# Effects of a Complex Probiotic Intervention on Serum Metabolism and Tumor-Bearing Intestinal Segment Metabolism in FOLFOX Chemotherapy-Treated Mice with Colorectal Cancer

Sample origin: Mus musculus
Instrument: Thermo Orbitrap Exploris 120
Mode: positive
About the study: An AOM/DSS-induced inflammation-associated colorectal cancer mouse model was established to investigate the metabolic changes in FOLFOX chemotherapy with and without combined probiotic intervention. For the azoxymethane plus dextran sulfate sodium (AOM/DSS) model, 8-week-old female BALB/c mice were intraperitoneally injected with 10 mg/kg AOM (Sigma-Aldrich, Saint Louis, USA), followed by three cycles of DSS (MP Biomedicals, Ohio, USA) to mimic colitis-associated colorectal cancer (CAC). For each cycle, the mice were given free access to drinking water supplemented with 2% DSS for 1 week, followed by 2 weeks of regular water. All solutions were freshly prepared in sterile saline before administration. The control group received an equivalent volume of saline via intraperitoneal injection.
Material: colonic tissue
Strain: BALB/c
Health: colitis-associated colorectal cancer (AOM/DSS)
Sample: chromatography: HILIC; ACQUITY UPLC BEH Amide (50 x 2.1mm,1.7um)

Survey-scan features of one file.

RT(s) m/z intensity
14 74.098 2.3e5
16 650.536 3.3e6
16 626.536 3.2e6
16 654.566 3.0e6
16 708.613 3.0e6
16 874.785 2.9e6
16 872.770 2.5e6
16 682.596 2.4e6
16 662.572 2.2e6
16 900.800 2.0e6
16 447.383 1.6e6
16 848.769 1.5e6
16 445.368 3.4e6
16 226.180 1.1e6
16 425.305 7.3e5
16 369.350 7.0e5
17 435.394 1.9e6
17 423.325 1.8e6
17 394.353 1.6e6
17 452.393 1.2e6
17 380.337 1.2e6
17 459.348 1.1e6
18 283.110 3.2e6
18 268.212 2.8e6
18 211.169 1.0e6
18 331.209 4.9e5
19 718.536 3.0e6
19 778.574 2.9e6
19 844.524 2.8e6
19 704.522 2.6e6
19 742.535 1.9e6
19 728.557 1.7e6
19 716.521 1.7e6
19 702.542 1.6e6
19 738.541 1.6e6
20 728.521 2.3e6
20 86.729 9.5e5
20 789.559 8.7e5
20 164.074 1.8e6
20 132.102 1.6e6
